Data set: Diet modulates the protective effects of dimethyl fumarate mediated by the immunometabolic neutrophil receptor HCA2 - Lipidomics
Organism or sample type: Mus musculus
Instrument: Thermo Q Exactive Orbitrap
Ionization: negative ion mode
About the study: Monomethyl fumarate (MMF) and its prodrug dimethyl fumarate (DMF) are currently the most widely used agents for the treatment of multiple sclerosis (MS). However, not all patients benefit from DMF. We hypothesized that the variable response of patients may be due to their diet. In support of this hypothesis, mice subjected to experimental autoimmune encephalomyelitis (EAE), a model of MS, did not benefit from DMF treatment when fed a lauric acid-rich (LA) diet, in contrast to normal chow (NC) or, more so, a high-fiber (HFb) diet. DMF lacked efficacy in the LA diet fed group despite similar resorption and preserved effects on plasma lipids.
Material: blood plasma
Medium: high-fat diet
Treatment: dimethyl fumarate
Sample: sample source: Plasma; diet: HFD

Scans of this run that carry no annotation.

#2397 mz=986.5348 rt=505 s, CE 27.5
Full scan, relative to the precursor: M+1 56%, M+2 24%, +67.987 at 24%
Peak m/z;RA
91.9730;48.4
91.9792;16.7
112.9872;100.0
298.3248;7.8
317.9306;7.8
378.6971;8.5
527.5347;8.2
598.9597;7.8
659.4760;10.0
669.8535;8.8
793.7498;9.4

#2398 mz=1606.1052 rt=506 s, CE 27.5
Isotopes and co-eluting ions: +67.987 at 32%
Peak m/z;RA
129.9708;17.2
133.6353;22.1
137.0690;18.9
140.7604;21.5
150.4934;19.3
255.2341;93.8
264.9622;28.9
277.2171;100.0
283.2437;33.6
327.2342;66.5
340.1671;31.2
419.3398;28.3
654.4413;35.0
740.5203;73.8
767.1016;37.7
790.5577;41.1
872.7703;41.1
1292.8795;41.3
1420.3098;40.9

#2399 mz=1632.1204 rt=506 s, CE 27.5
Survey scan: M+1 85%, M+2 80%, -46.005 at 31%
Peak m/z;RA
120.8594;18.7
131.1723;18.0
142.2897;21.8
143.2082;19.3
166.5250;21.0
232.6821;23.2
253.1481;26.4
254.3450;26.4
254.9544;28.1
255.2332;71.7
277.2171;56.4
279.2332;100.0
281.2485;57.7
283.2124;24.5
327.2326;82.9
411.1988;30.6
687.8845;36.2
865.7944;47.2
1077.4305;42.0
1496.3342;50.1

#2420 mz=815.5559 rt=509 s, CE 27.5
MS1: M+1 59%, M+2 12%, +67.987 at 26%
Peak m/z;RA
91.9750;8.0
112.9872;100.0
267.2327;11.9
268.2359;7.7
279.2331;29.3
280.2366;20.6
687.5445;7.6
755.5458;3.0

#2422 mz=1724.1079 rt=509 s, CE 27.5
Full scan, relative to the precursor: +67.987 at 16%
Peak m/z;RA
119.7916;51.4
181.9431;61.8
213.3548;66.1
215.0938;56.5
327.0581;61.0
455.5715;75.0
603.5742;78.1
624.3286;89.8
1502.6781;89.9
1567.2402;100.0

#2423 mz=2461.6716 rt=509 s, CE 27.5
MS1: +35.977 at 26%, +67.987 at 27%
Peak m/z;RA
179.4887;9.7
255.2334;81.2
283.2430;37.6
289.0185;11.5
327.2329;89.8
328.2329;10.2
415.3029;12.1
480.3052;25.6
790.5400;100.0
791.5463;20.2
1344.5956;15.4
2329.1011;19.1

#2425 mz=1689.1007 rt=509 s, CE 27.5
Peak m/z;RA
122.0541;54.8
351.2886;98.0
361.3278;100.0

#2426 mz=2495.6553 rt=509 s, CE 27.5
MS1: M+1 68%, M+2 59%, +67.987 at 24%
Peak m/z;RA
278.0421;56.9
294.7545;63.3
435.6071;64.2
473.7038;64.7
687.5480;100.0

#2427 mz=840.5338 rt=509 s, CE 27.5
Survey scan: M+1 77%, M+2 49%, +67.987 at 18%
Peak m/z;RA
85.8803;16.4
91.9721;32.9
91.9781;38.4
130.0270;18.2
255.2333;100.0
279.2323;21.9
283.2440;51.2
327.2330;95.7
355.2849;19.2
366.8601;19.6
767.3680;24.8

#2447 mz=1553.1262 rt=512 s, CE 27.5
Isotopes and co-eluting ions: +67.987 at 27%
Peak m/z;RA
168.0441;9.9
255.2332;3.7
327.2336;4.0
687.5458;100.0
790.5448;3.7

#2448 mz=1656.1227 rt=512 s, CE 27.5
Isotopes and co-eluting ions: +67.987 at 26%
Peak m/z;RA
168.0443;7.5
224.0705;6.2
229.1967;6.4
255.2333;76.1
255.2582;6.3
256.2367;17.8
283.2440;40.0
284.2467;8.2
327.2335;100.0
328.2365;29.5
455.4773;4.2
480.3088;19.9
481.3119;9.2
664.6984;4.5
790.5387;39.5
791.5445;26.8
1570.3865;5.5

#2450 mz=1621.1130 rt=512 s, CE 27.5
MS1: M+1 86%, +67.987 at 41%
Peak m/z;RA
112.9871;63.6
117.5468;4.6
121.3178;5.0
148.8523;5.2
149.7501;5.1
189.5627;6.7
198.5624;7.2
343.5744;9.7
475.9506;8.3
550.4320;9.1
687.5457;100.0

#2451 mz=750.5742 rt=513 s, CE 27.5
Peak m/z;RA
78.9595;9.2
91.9714;6.0
91.9780;12.2
168.0441;23.7
169.0471;6.8
170.0486;7.0
227.2023;59.7
255.2333;100.0
452.2776;3.9
688.5566;8.2
689.5497;10.8
690.5555;76.2

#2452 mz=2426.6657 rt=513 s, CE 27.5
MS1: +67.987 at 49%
Peak m/z;RA
242.3044;13.0
255.6987;17.9
305.0026;14.4
488.7762;19.4
687.5472;100.0
688.5590;19.1

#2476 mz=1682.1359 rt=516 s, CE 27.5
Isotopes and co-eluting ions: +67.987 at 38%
Peak m/z;RA
131.4483;5.2
142.5714;8.0
168.0434;9.2
227.2837;9.2
247.0114;8.4
255.2337;27.6
259.8270;9.4
281.2486;41.2
283.2431;39.0
327.2330;100.0
363.0790;9.1
506.3278;17.6
583.0645;13.5
698.7311;12.1
790.5427;15.6
816.5587;16.1
1270.7646;11.9
1338.6616;14.9

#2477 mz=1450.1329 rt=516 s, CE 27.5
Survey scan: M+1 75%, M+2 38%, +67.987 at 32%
Peak m/z;RA
168.0438;8.4
625.9465;3.1
687.5459;100.0
804.6161;3.8
1073.3016;3.6
1319.6631;4.3

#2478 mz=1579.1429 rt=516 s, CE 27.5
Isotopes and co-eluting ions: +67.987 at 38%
Peak m/z;RA
168.0438;9.4
201.3802;3.1
272.0620;3.9
312.1082;3.2
327.2324;7.0
427.1682;3.4
646.2284;3.9
687.5450;100.0
816.5568;4.7
957.4623;4.3

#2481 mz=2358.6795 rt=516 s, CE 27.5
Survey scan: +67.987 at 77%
Peak m/z;RA
162.4940;7.9
168.0439;12.8
213.7482;9.3
222.9697;10.7
290.3195;9.9
304.1407;10.4
322.9342;9.8
505.1502;13.0
687.5430;100.0
688.5502;15.9
719.3996;16.4
760.0523;12.5
900.8230;12.1
1325.9401;19.4
1907.7374;13.9

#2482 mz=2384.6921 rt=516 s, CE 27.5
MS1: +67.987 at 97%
Peak m/z;RA
164.9485;10.6
202.1367;10.3
291.9272;14.3
327.2344;19.8
379.1649;12.3
550.5786;15.1
687.5404;100.0
844.2014;18.7
1254.5145;18.7

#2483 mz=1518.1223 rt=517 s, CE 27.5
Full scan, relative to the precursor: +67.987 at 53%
Peak m/z;RA
112.9877;52.5
160.2634;37.0
167.1220;41.6
202.3300;39.6
253.4705;45.4
275.9125;42.9
642.2080;46.0
687.5444;100.0
1054.1693;48.9
1133.1748;48.2

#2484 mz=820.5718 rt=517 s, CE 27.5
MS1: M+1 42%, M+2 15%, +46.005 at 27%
Peak m/z;RA
91.9728;100.0
91.9790;69.2
255.2333;42.2
271.2278;76.1
281.2473;69.3
297.2429;87.9
321.7119;33.2
345.1931;31.7
462.8447;31.8
811.5189;41.9

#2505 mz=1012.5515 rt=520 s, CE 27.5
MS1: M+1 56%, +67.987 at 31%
Peak m/z;RA
91.9713;25.2
91.9776;81.0
112.9872;100.0
394.7899;13.2
713.4247;14.2

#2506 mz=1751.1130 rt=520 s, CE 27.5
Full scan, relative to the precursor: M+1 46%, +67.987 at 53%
Peak m/z;RA
126.6156;43.0
139.6104;50.0
174.6720;52.8
184.1466;56.0
272.8853;61.3
311.4873;65.7
326.8562;71.8
374.4286;68.8
421.2571;75.6
505.5150;69.4
752.1527;100.0

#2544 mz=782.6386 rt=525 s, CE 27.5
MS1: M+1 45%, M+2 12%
Peak m/z;RA
78.9593;15.0
91.9760;3.2
168.0441;58.9
722.6170;100.0

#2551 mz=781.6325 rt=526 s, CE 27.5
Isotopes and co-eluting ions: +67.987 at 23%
Peak m/z;RA
78.9593;16.8
91.9726;24.7
91.9786;16.1
168.0442;50.3
436.7360;8.0
552.8518;7.2
721.6094;100.0

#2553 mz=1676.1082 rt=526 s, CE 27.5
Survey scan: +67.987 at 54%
Peak m/z;RA
152.3756;14.4
152.5026;17.0
161.1580;14.7
255.2318;39.1
289.5931;21.3
303.2332;100.0
766.5561;27.4
774.0773;25.4
818.9808;28.2
898.3523;31.4
966.3295;29.6
1140.4550;27.0
1194.8104;29.6

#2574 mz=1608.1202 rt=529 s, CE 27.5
Peak m/z;RA
255.2336;38.9
259.2432;5.7
303.2334;100.0
480.3102;10.8
766.5406;33.8

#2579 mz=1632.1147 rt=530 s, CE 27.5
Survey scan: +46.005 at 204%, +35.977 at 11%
Peak m/z;RA
128.7987;14.6
130.8626;17.9
183.3499;21.8
229.1640;21.0
255.2336;76.2
266.1994;21.7
292.5361;21.8
303.2332;100.0
327.2337;83.8
376.8487;26.3
504.0629;26.7
766.5517;33.6
1277.8610;36.0

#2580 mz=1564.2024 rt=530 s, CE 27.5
Peak m/z;RA
110.4605;5.2
168.0444;12.0
193.2517;5.9
197.1704;7.3
228.2065;7.2
303.2337;21.0
340.8899;8.1
722.6169;100.0
723.6172;69.0

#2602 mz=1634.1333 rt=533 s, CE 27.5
Peak m/z;RA
255.2335;21.1
259.2433;5.7
281.2491;21.5
303.2332;100.0
480.3103;6.8
506.3253;4.8
766.5436;13.8
792.5578;15.0

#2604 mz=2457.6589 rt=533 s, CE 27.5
Peak m/z;RA
229.5615;18.0
255.2329;32.6
302.8379;17.4
303.2327;100.0
350.5534;19.7
406.9028;18.9
664.9708;24.6
766.5406;41.7
981.1933;23.0
1033.7567;22.8
1067.6129;22.9
1283.7197;27.3
1981.5917;28.6
1991.6650;32.3

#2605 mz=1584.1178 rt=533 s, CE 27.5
Peak m/z;RA
119.0673;6.8
128.4774;7.0
135.6256;7.1
152.8080;8.4
171.9005;8.3
243.8264;10.6
253.2178;32.1
255.2336;50.2
264.4513;12.3
279.2325;29.0
281.2493;100.0
283.7422;10.1
303.2323;81.8
303.2620;11.6
304.4846;9.9
307.3404;11.6
320.6347;12.5
390.9090;11.6
479.7679;13.9
480.3107;14.7
698.8853;14.2
742.5386;42.3
766.5380;55.4
860.8458;15.2
1102.8392;14.1

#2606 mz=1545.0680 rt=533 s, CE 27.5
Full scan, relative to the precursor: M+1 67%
Peak m/z;RA
119.8030;13.8
162.2325;17.8
229.0745;15.3
255.2338;100.0
256.2366;23.5
275.2091;13.3
278.4366;15.0
283.2431;51.8
306.2388;15.3
327.2324;93.4
328.2345;19.7
353.6982;14.9
403.9501;15.9
762.4890;22.6
942.8897;18.1

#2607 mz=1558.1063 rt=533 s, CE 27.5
Peak m/z;RA
125.0052;11.7
133.1921;12.3
144.8772;11.3
157.6487;11.7
161.5834;12.3
253.2179;68.4
254.2200;24.6
255.2333;100.0
285.0336;16.5
303.2334;84.5
304.2375;30.4
320.4489;16.9
413.2802;16.1
441.0460;21.1
553.7281;18.0
671.5536;20.5
690.2021;17.8
716.5297;31.1
755.9319;20.6
767.5429;22.5
796.8328;19.8

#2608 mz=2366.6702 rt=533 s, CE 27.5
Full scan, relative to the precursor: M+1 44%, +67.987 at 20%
Peak m/z;RA
241.5712;20.2
241.5955;18.7
255.2330;50.9
264.3899;21.8
281.2482;57.5
303.2333;100.0
304.2363;25.5
306.2035;24.7
706.3554;26.2
742.5390;33.6
1052.7560;28.6
1371.4779;36.8

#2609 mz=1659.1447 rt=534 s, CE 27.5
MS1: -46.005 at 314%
Peak m/z;RA
180.4220;36.1
257.8585;38.6
269.2713;46.9
275.2102;45.6
278.6585;42.1
287.3588;46.4
303.2342;100.0
323.9203;40.6
398.6891;45.6
510.4032;50.6
526.3824;58.1
911.5116;57.7
1438.2410;70.8
1598.9592;69.5

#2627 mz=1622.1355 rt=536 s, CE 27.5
Peak m/z;RA
181.3682;10.5
190.4507;11.6
209.8761;10.7
222.6372;11.5
255.2321;28.1
259.2457;15.5
262.5567;12.6
282.2656;13.2
303.2332;100.0
766.5366;26.2
768.3068;16.3
771.4247;17.5

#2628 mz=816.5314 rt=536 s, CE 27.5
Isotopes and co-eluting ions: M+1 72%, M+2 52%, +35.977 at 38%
Peak m/z;RA
76.8794;5.2
91.9760;23.4
142.9230;4.8
168.0436;6.1
224.1545;5.9
255.2333;57.7
259.2419;8.7
281.2481;5.8
303.2334;100.0
303.3590;5.5
328.1430;5.2
480.3045;9.4
516.9476;5.3
790.3048;5.7

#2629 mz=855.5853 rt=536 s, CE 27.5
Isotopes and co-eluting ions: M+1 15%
Peak m/z;RA
91.9772;16.2
224.0700;5.4
259.2446;7.0
260.2481;7.9
281.2488;34.2
282.2520;43.3
282.2789;4.9
283.2556;22.4
284.2589;6.3
303.2334;66.8
304.2365;100.0
305.2393;58.3
306.2440;10.7
625.1066;5.6
763.7732;5.6
795.5627;12.6

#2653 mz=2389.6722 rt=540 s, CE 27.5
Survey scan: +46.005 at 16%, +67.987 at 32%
Peak m/z;RA
169.6482;3.6
182.9769;4.3
215.7802;4.7
255.2338;44.2
289.1641;4.7
294.1968;5.2
303.2331;100.0
304.2374;7.0
410.6168;5.7
418.0705;5.0
480.3103;7.8
575.7548;6.1
766.5383;44.9

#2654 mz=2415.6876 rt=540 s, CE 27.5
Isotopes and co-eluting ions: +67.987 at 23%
Peak m/z;RA
224.0693;3.5
255.2330;28.3
259.2431;4.9
281.2480;13.6
303.2330;100.0
304.2365;10.3
480.3114;8.6
506.3256;3.7
593.2068;3.0
685.8901;3.1
766.5408;31.1
767.5435;8.4
792.5557;15.6
793.5609;5.6
918.9101;3.2
1493.6591;3.4

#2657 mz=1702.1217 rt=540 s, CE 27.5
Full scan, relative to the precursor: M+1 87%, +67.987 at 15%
Peak m/z;RA
126.9500;47.0
152.7204;61.3
161.4471;66.8
170.8914;57.0
191.0696;58.9
202.8363;55.6
203.5614;58.2
255.2346;68.3
303.2327;99.2
313.1466;100.0
383.5592;79.2
402.7991;71.8
404.2278;72.0
422.9462;72.6
704.5243;98.6

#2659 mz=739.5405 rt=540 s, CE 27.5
Peak m/z;RA
91.9768;15.8
152.9971;7.7
241.2177;33.3
287.2865;100.0
469.2561;3.3
739.5417;10.1

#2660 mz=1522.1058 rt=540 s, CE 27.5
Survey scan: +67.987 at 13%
Peak m/z;RA
241.2183;48.7
287.2856;10.2
288.2932;100.0
338.1888;10.4
509.2655;8.6
740.5497;48.9
749.4298;9.2
758.1831;9.3
1187.8304;13.1

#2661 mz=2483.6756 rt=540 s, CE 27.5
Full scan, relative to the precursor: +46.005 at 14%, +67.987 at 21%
Peak m/z;RA
182.9412;45.8
188.4715;62.6
203.1991;65.6
525.4557;84.2
1822.0870;100.0
2195.6929;98.9

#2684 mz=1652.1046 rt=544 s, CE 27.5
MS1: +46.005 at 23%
Peak m/z;RA
138.0343;42.2
186.7811;52.5
206.6114;52.6
351.9806;61.4
744.4167;99.8
813.8019;76.0
1527.5522;100.0

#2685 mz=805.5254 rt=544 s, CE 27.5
Peak m/z;RA
91.9750;3.0
168.0439;5.2
255.2332;28.8
256.2367;32.9
257.2396;16.5
258.2418;4.0
279.2331;78.1
280.2365;100.0
281.2395;64.5
282.2423;17.2
482.3149;3.9
745.5498;11.6

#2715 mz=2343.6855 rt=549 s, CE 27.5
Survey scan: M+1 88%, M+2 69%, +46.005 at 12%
Peak m/z;RA
168.0437;3.1
224.0697;3.0
255.2333;35.9
256.2373;6.9
275.4958;3.2
279.2332;100.0
280.2370;12.5
281.2487;3.4
299.9383;3.1
303.2336;24.2
304.2382;6.1
315.3213;3.0
451.2867;3.8
480.3112;8.7
570.2427;3.6
571.5705;4.1
644.6437;4.0
715.5829;4.2
742.5391;38.3
743.5458;6.5
766.5439;10.9
768.5516;7.7
1598.9469;4.5

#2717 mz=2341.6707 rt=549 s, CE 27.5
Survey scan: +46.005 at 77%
Peak m/z;RA
221.0866;20.6
232.1942;17.8
255.2331;64.3
278.5477;20.1
279.2325;100.0
303.2328;69.6
322.5666;19.9
649.2785;24.4
742.5433;52.7
766.5358;36.2
1097.0602;30.8
1729.0809;29.3

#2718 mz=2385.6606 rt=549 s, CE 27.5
Peak m/z;RA
173.1051;10.9
200.3282;11.2
200.3897;11.6
255.2342;23.6
279.2329;100.0
480.3085;19.9
742.5486;44.1
1076.8386;18.4

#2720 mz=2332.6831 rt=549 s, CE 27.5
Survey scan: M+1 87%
Peak m/z;RA
255.2332;31.2
256.2352;10.5
279.2337;100.0
280.2359;12.6
443.9483;12.4
484.6763;13.1
599.1527;13.4
607.8344;16.7
742.5378;35.5
938.4291;14.0
1041.9163;14.4
